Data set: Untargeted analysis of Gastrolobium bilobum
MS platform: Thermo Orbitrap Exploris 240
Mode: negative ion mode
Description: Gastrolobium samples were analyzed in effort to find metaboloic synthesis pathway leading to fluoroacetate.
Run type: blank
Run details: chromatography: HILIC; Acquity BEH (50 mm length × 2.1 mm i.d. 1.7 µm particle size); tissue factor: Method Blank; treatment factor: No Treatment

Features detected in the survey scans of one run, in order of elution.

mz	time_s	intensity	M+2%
473.0740	12	9.7e4	-
475.0713	12	9.2e4	-
333.1667	12	8.6e4	-
135.9710	12	7.9e4	-
458.2399	12	7.8e4	-
439.1535	12	5.7e4	-
307.1953	12	4.7e4	-
292.1684	12	4.0e4	-
277.1443	12	3.0e4	-
51.0314	12	2.4e5	-
236.0677	12	1.8e5	-
66.0098	12	7.6e4	-
336.1162	12	6.3e4	-
435.2713	12	5.4e4	-
240.1604	12	4.7e4	-
288.1818	12	3.5e4	-
96.0203	12	2.9e4	-
216.0990	12	2.8e5	-
495.2567	12	2.4e5	34
239.0562	12	1.5e5	-
199.0612	12	1.5e5	-
527.2674	12	1.0e5	-
573.2728	12	9.2e4	-
330.0919	12	7.8e4	-
270.0732	12	6.4e4	-
313.0792	12	6.3e4	-
163.9857	12	6.2e4	-
181.0507	12	5.3e4	-
155.0714	12	5.3e4	-
279.0584	12	4.7e4	-
51.1430	12	4.7e4	-
361.1983	12	4.4e4	-
321.1668	12	4.1e4	-
58.0311	12	3.7e4	-
252.0756	12	2.8e4	-
393.1968	12	1.1e5	-
207.0776	12	9.0e4	-
333.2069	12	8.1e4	-
621.3462	12	6.0e4	-
605.2110	12	5.9e4	-
136.8917	12	5.4e4	-
312.1235	12	5.4e4	-
311.1501	12	5.0e4	-
360.1302	12	3.4e4	-
221.9030	12	3.3e4	-
420.2355	13	1.9e5	-
332.0221	13	1.3e5	-
295.1555	13	7.8e4	-
543.2417	13	5.8e4	-
383.0194	13	4.0e4	-
301.1296	13	2.9e4	-
225.0170	13	2.9e5	-
358.1507	13	6.5e4	-
488.2437	13	6.3e4	-
251.1322	13	5.9e4	-
465.3182	13	5.5e4	-
449.3236	13	2.0e5	-
211.0612	13	1.6e5	-
455.2588	13	1.3e5	-
325.1294	13	5.4e4	-
268.1554	13	5.0e4	-
436.2304	13	4.5e4	-
403.2462	13	3.9e4	-
393.2150	13	3.7e4	-
147.9469	13	3.7e4	-
147.9270	13	3.5e4	-
409.2528	13	1.0e5	-
213.1132	13	7.5e4	-
414.2135	13	7.4e4	-
335.1213	13	7.0e4	-
367.2073	13	4.5e4	-
223.0977	13	4.4e4	-
182.0095	13	3.9e4	-
481.3132	13	3.1e4	-
422.3043	13	2.9e4	-
255.1292	13	2.8e4	-
151.0401	13	2.7e4	-
308.1212	13	1.6e5	-
374.1501	13	9.2e4	-
215.1652	13	9.1e4	-
267.1603	13	6.2e4	-
270.2076	13	5.0e4	-
386.8412	13	4.7e4	-
445.2296	13	3.8e4	-
297.0981	13	3.7e4	-
198.0884	13	5.7e4	-
162.9399	13	4.9e4	-
197.0819	13	4.5e4	-
201.1496	13	4.1e4	-
87.0200	13	3.5e4	-
254.1398	13	3.2e4	-
245.1255	13	3.2e4	-
215.0927	13	3.2e4	-
236.0928	13	3.1e4	-
494.2871	13	3.1e4	-
359.1182	13	2.8e4	-
317.8305	13	2.7e4	-
366.1996	13	1.8e5	-
349.2095	13	1.6e5	-
134.8946	13	1.4e5	-
351.2175	13	9.5e4	-
199.0976	13	8.6e4	-
99.9258	13	5.8e4	-
187.1340	13	5.3e4	-
417.1966	13	4.7e4	-
209.0675	13	4.0e4	-
136.9098	13	3.4e4	-
341.1608	13	3.1e4	-
404.1566	13	3.0e4	-
279.1602	14	2.3e5	-
256.1919	14	8.2e4	-
474.2346	14	8.0e4	-
171.8315	14	7.9e4	-
153.8686	14	6.4e4	-
173.1183	14	5.3e4	-
304.0786	14	4.9e4	-
257.1760	14	4.6e4	-
326.9033	14	4.2e4	-
316.9090	14	3.9e4	-
495.2918	14	3.2e4	-
145.9417	14	3.1e4	-
341.1773	14	3.0e4	-
297.1345	14	2.2e5	-
243.1602	14	1.4e5	-
243.0875	14	9.4e4	-
282.1711	14	6.9e4	-
229.9010	14	3.9e4	-
119.9470	14	3.7e4	-
223.9086	14	3.6e4	-
171.0411	14	2.0e5	-
276.1816	14	1.9e5	-
285.0341	14	1.8e5	-
253.1445	14	1.4e5	-
390.1748	14	1.3e5	-
258.9159	14	1.3e5	-
355.1584	14	1.1e5	-
320.0989	14	5.9e4	-
112.9875	14	5.4e4	-
404.1973	14	5.1e4	-
209.1548	14	4.5e4	-
207.0177	14	4.4e4	-
315.8335	14	3.9e4	-
274.8903	14	3.9e4	-
389.2292	14	3.4e4	-
287.1501	14	3.1e4	-
226.1813	14	2.8e4	-
312.1585	14	2.0e5	-
167.8367	14	1.2e5	-
306.1349	14	1.0e5	-
341.2016	14	6.7e4	-
613.3063	14	6.3e4	-
258.0650	14	5.9e4	-
213.0154	14	5.7e4	-
177.9031	14	5.6e4	-
314.1554	14	5.1e4	-
194.8557	14	4.2e4	-
325.8622	14	3.9e4	-
163.9288	14	3.8e4	-
127.0514	14	2.9e4	-
268.0940	14	3.0e5	-
395.2037	14	1.2e5	-
278.1529	14	1.0e5	-
336.0817	14	1.0e5	-
342.1014	14	8.9e4	-
185.0818	14	7.0e4	-
249.1166	14	5.7e4	-
310.1639	14	5.6e4	-
154.0146	14	4.7e4	-
378.2137	14	4.6e4	-
349.1980	14	4.1e4	-
388.1063	14	3.7e4	-
360.1050	14	3.3e4	-
306.0832	14	3.2e4	-
303.1083	14	2.9e4	-
390.1404	14	2.8e4	-
318.2036	14	1.3e5	-
272.1867	14	1.0e5	-
296.1636	14	6.9e4	-
349.8671	14	6.4e4	-
184.9843	14	6.3e4	-
301.2128	14	5.8e4	-
440.2402	14	5.7e4	-
279.0580	14	5.4e4	-
215.1652	14	5.3e4	-
163.8974	14	5.2e4	-
172.8679	14	3.6e4	-
273.8911	14	3.0e4	-
368.1833	14	2.7e4	-
323.1822	14	2.8e5	-
254.1762	14	1.5e5	-
169.8341	14	1.5e5	-
229.9524	14	1.4e5	-
200.9496	14	1.4e5	-
171.0663	14	9.4e4	-
213.0768	14	6.4e4	-
341.0601	14	5.3e4	-
155.8657	14	4.6e4	-
376.1613	14	4.5e4	-
215.8767	14	4.1e4	-
374.1794	14	4.0e4	-
185.9625	14	2.8e4	-
203.0746	14	2.7e4	-
229.1445	15	1.8e5	-
241.1081	15	1.6e5	-
215.1289	15	1.5e5	-
304.1040	15	1.3e5	-
335.1825	15	1.1e5	-
197.9632	15	8.8e4	-
126.9050	15	7.2e4	-
201.1497	15	6.2e4	-
227.0674	15	6.2e4	-
201.8020	15	6.1e4	-
224.8035	15	5.4e4	-
226.8009	15	4.8e4	-
227.0536	15	3.5e4	-
79.0176	15	3.0e4	-
201.0404	15	2.8e4	-
291.1562	15	2.7e5	-
297.1705	15	2.1e5	-
199.8050	15	1.8e5	-
178.0469	15	1.1e5	-
290.0882	15	1.0e5	-
241.1445	15	9.8e4	-
180.9813	15	6.5e4	-
409.2235	15	4.9e4	-
196.8531	15	4.5e4	-
393.1715	15	3.6e4	-
410.1617	15	3.2e4	-
121.0394	15	3.1e4	-
187.8555	15	3.0e4	-
256.8218	15	3.0e4	-
396.1466	15	2.8e4	-
253.8268	15	2.7e4	-
272.9987	15	1.3e5	-
259.8161	15	1.0e5	-
271.0010	15	9.6e4	-
360.1663	15	8.7e4	-
381.1921	15	7.0e4	-
219.9236	15	3.9e4	-
379.1561	15	3.8e4	-
245.8947	15	3.5e4	-
288.1088	15	3.1e4	-
193.8154	15	2.9e4	-
187.8887	15	2.7e4	-
285.1344	15	1.2e5	-
188.1044	15	8.2e4	-
353.1605	15	8.2e4	-
229.0177	15	5.5e4	-
170.8709	15	4.9e4	-
213.9638	15	4.5e4	-
316.7392	15	4.2e4	-
249.9223	15	3.4e4	-
170.8333	15	2.8e4	-
234.1097	15	8.6e4	-
367.1759	15	7.7e4	-
283.1238	15	7.3e4	-
226.9784	15	5.8e4	-
199.0613	15	5.2e4	-
293.1394	15	4.9e4	-
222.8299	15	4.5e4	-
341.0879	15	4.4e4	-
239.0926	15	4.3e4	-
157.0506	15	4.2e4	-
271.0824	15	4.1e4	-
275.1501	15	2.1e5	-
341.2698	15	1.6e5	-
327.1610	15	9.6e4	-
251.0954	15	7.6e4	-
264.0726	15	5.8e4	-
275.9061	15	4.7e4	-
267.1237	15	4.6e4	-
180.0666	15	4.1e4	-
299.1864	15	4.0e4	-
146.0346	15	3.8e4	-
201.1133	16	2.2e5	-
179.0350	16	2.1e5	-
339.1460	16	1.9e5	-
386.1934	16	1.6e5	-
371.1712	16	1.3e5	-
402.1453	16	1.2e5	-
305.2158	16	8.7e4	-
209.0822	16	8.4e4	-
271.1552	16	6.5e4	-
327.1451	16	6.5e4	-
436.2302	16	6.1e4	-
215.0926	16	5.6e4	-
189.0404	16	5.2e4	-
229.9974	16	3.2e4	-
271.1187	16	3.0e4	-
277.1843	16	1.9e5	-
257.1397	16	1.7e5	-
291.2000	16	1.1e5	-
213.1133	16	9.4e4	-
165.0189	16	8.8e4	-
200.1293	16	7.1e4	-
273.1345	16	6.9e4	-
112.9993	16	6.8e4	-
227.1289	16	6.6e4	-
172.0615	16	6.5e4	-
245.1032	16	5.6e4	-
519.0515	16	4.9e4	-
259.1189	16	4.5e4	-
131.0714	16	3.9e4	-
285.1707	16	3.7e4	-
221.0819	16	1.8e5	-
173.0820	16	1.5e5	-
199.0975	16	1.0e5	-
297.0979	16	9.4e4	-
229.0717	16	5.2e4	-
447.2865	16	2.9e4	-
323.1159	16	3.0e5	-
293.1023	16	2.1e5	-
159.0663	16	2.1e5	-
419.1182	16	1.7e5	-
321.1664	16	1.1e5	-
283.0824	16	9.5e4	-
229.1081	16	6.8e4	-
306.1195	16	5.0e4	-
201.0769	16	4.7e4	-
243.1238	16	2.9e5	-
227.0926	16	1.8e5	-
445.1705	16	1.7e5	-
340.1061	16	1.1e5	-
243.0986	16	1.1e5	-
525.2744	16	1.0e5	-
339.0901	16	9.5e4	-
260.0887	16	5.9e4	-
315.1561	16	8.6e4	-
418.0489	16	7.5e4	-
227.0546	16	7.1e4	-
79.9566	16	5.6e4	-
63.9926	16	3.4e4	-
366.8572	16	1.2e5	-
159.8786	16	7.1e4	-
145.9418	16	5.1e4	-
259.0937	17	2.3e5	-
240.9021	17	2.2e5	-
195.9060	17	2.0e5	-
337.1983	17	1.7e5	-
242.8990	17	1.1e5	-
213.9166	17	1.0e5	-
407.0079	17	9.4e4	-
122.8944	17	9.0e4	-
66.0098	17	7.2e4	-
184.9023	17	3.7e4	-
261.0779	17	2.9e5	-
257.0391	17	2.9e5	-
168.8870	17	2.7e5	-
141.8681	17	2.3e5	-
143.8651	17	1.7e5	-
155.8741	17	1.6e5	-
188.8947	17	1.5e5	-
387.1883	17	1.3e5	-
265.8772	17	1.2e5	-
205.8397	17	1.2e5	-
189.0517	17	1.1e5	-
373.0009	17	9.6e4	-
157.8718	17	9.6e4	-
159.8868	17	9.5e4	-
292.8962	17	9.4e4	-
210.8672	17	9.3e4	-
100.0404	17	8.3e4	-
345.9820	17	7.8e4	-
161.8757	17	6.0e4	-
190.8884	17	5.3e4	-
178.8152	17	5.0e4	-
423.9987	17	4.4e4	-
341.0204	17	3.6e4	-
339.8382	17	1.4e5	-
102.9488	17	1.2e5	-
356.0108	17	1.1e5	-
409.1701	17	9.3e4	-
170.8842	17	9.0e4	-
179.0229	17	7.8e4	-
227.0597	17	7.4e4	-
191.9321	17	6.3e4	-
161.8846	17	6.0e4	-
79.9578	17	5.9e4	-
194.9886	17	5.6e4	-
237.8864	17	4.7e4	-
238.8583	17	4.3e4	-
140.9861	17	3.9e4	-
226.9785	17	3.4e4	-
213.8834	17	1.2e5	-
435.1877	17	1.1e5	-
165.0225	17	8.8e4	-
207.8367	17	8.5e4	-
247.8923	17	6.5e4	-
307.1335	17	6.3e4	-
158.8467	17	5.1e4	-
153.9001	17	5.0e4	-
329.0652	17	4.6e4	-
160.0376	17	3.5e4	-
148.9188	17	3.2e4	-
188.8615	17	1.6e5	-
176.0313	17	1.3e5	-
277.0517	17	1.2e5	-
227.0285	17	9.9e4	-
199.8868	17	7.2e4	-
194.9243	17	5.8e4	-
